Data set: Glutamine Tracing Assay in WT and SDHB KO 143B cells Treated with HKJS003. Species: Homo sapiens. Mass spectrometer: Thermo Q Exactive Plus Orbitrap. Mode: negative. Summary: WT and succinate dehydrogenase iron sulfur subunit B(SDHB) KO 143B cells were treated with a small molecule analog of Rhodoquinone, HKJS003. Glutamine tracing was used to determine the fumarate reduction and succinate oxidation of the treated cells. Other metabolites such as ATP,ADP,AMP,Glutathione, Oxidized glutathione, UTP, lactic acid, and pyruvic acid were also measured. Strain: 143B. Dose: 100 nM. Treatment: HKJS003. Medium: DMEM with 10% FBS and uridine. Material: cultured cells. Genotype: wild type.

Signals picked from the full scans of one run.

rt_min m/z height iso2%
6.89 185.083 3.9e5 -
6.89 151.060 3.9e5 -
6.89 96.055 3.8e5 -
6.89 228.089 3.7e5 -
6.89 138.030 3.7e5 -
6.89 183.067 3.7e5 -
6.89 89.013 3.7e5 -
6.89 161.082 3.6e5 -
6.89 147.030 3.6e5 -
6.89 212.094 3.5e5 -
6.89 123.019 3.4e5 -
6.89 156.056 3.4e5 -
6.89 203.093 3.4e5 -
6.89 174.078 3.4e5 -
6.89 132.019 3.2e5 -
6.89 191.057 3.2e5 -
6.89 211.073 3.2e5 -
6.89 119.060 3.1e5 -
6.89 155.036 3.1e5 -
6.89 178.062 3.1e5 -
6.89 160.062 3.1e5 -
6.89 200.057 3.0e5 -
6.89 135.067 2.8e5 -
6.89 151.050 2.8e5 -
6.89 237.089 2.8e5 -
6.89 158.072 2.8e5 -
6.89 205.073 2.7e5 -
6.89 113.035 2.7e5 -
6.89 142.040 2.7e5 -
6.89 241.084 2.7e5 -
6.89 143.035 2.7e5 -
6.89 191.093 2.7e5 -
6.89 115.014 2.7e5 -
6.89 169.051 2.6e5 -
6.89 94.029 2.6e5 -
6.89 182.047 2.6e5 -
6.89 230.105 2.5e5 -
6.89 204.089 2.5e5 -
6.89 193.073 2.5e5 -
6.89 212.057 2.5e5 -
